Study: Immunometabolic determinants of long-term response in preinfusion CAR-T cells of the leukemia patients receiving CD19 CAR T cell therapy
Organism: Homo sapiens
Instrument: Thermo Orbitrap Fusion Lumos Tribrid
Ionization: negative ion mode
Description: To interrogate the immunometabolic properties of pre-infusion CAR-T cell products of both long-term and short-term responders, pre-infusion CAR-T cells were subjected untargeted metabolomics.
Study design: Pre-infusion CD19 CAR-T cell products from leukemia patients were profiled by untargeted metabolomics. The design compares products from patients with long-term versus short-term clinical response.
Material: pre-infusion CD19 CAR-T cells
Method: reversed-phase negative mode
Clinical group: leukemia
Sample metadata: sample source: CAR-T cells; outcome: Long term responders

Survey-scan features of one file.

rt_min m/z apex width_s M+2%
9.61 216.854 1.5e5 46 -
9.61 166.994 1.1e5 116 -
9.61 808.286 8.8e4 5 -
9.61 128.997 5.1e4 52 -
9.61 489.037 5.0e4 5 -
9.62 201.999 1.3e5 3 -
9.62 679.023 5.3e4 8 -
9.63 804.578 1.4e5 6 -
9.63 687.545 1.4e5 6 -
9.63 783.567 9.0e4 8 -
9.63 528.993 5.5e4 9 -
9.63 551.015 5.4e4 7 -
9.63 560.999 5.1e4 15 -
9.68 116.932 5.5e4 14 -
9.70 202.043 1.8e5 6 -
9.70 202.112 1.5e5 3 -
9.70 538.996 5.6e4 13 -
9.72 351.120 1.9e5 3 -
9.72 116.932 5.0e4 20 -
9.72 711.028 6.5e4 6 -
9.72 339.120 5.8e4 3 -
9.75 826.562 3.2e5 4 -
9.75 808.286 8.4e4 3 -
9.75 643.042 6.6e4 22 -
9.75 591.028 6.2e4 5 -
9.75 571.003 5.0e4 12 -
9.84 202.036 1.3e5 3 -
9.84 202.116 8.8e4 8 -
9.86 202.099 3.8e5 3 -
9.86 202.048 2.9e5 4 -
9.86 202.055 2.8e5 4 -
9.86 202.106 2.1e5 3 -
9.86 202.112 1.4e5 4 -
9.86 607.022 5.1e4 15 -
9.86 331.021 5.0e4 11 -
9.89 826.562 3.0e5 5 -
9.89 201.685 3.0e5 8 -
9.89 202.103 2.3e5 11 -
9.89 547.405 1.8e5 2 -
9.89 369.194 1.3e5 5 -
9.89 651.027 8.7e4 5 -
9.89 783.567 8.7e4 4 -
9.89 828.573 8.5e4 3 -
9.89 661.032 7.2e4 3 -
9.89 679.022 7.2e4 5 -
9.89 526.997 7.0e4 26 -
9.89 589.032 6.4e4 7 -
9.89 486.984 6.3e4 7 -
9.89 250.145 5.9e4 18 -
9.89 417.037 5.7e4 8 -
9.89 306.983 5.4e4 4 -
9.89 557.006 5.3e4 8 -
9.89 571.022 5.2e4 16 -
9.89 545.044 5.2e4 11 -
9.89 572.999 5.1e4 11 -
9.89 665.044 5.0e4 11 -
9.94 202.000 7.8e4 4 -
9.95 310.978 6.4e4 15 -
9.99 202.122 8.4e4 6 -
10.00 202.475 4.0e5 3 -
10.00 101.934 2.4e5 47 -
10.00 808.313 1.4e5 15 -
10.02 201.686 3.3e5 7 -
10.02 116.921 2.5e5 54 -
10.03 573.019 5.3e4 11 -
10.05 202.050 2.2e5 6 -
10.06 201.682 4.0e5 4 -
10.06 202.472 3.4e5 4 -
10.06 202.041 2.7e5 5 -
10.06 200.860 8.1e4 24 -
10.06 637.011 5.0e4 9 -
10.08 202.106 3.5e5 3 -
10.10 661.032 7.8e4 11 -
10.10 647.016 6.5e4 10 -
10.10 548.408 6.1e4 16 -
10.10 344.981 5.9e4 31 -
10.10 452.981 5.5e4 6 -
10.10 429.037 5.0e4 31 -
10.11 607.022 5.3e4 9 -
10.14 178.292 5.3e4 12 -
10.15 116.921 3.1e5 8 -
10.18 312.837 6.0e4 14 -
10.18 201.000 5.3e4 24 -
10.19 312.173 2.4e5 14 -
10.19 202.045 1.5e5 5 -
10.19 202.810 1.5e5 7 -
10.19 201.352 1.5e5 4 -
10.19 511.041 7.8e4 31 -
10.19 679.022 7.2e4 5 -
10.19 748.570 7.0e4 6 -
10.19 567.009 6.4e4 17 -
10.19 693.038 6.3e4 27 -
10.19 804.577 6.0e4 3 -
10.19 313.165 6.0e4 16 -
10.19 433.029 5.4e4 20 -
10.19 647.052 5.2e4 2 -
10.19 627.030 5.2e4 5 -
10.19 605.005 5.1e4 4 -
10.20 675.047 6.3e4 14 -
10.20 270.982 6.1e4 41 -
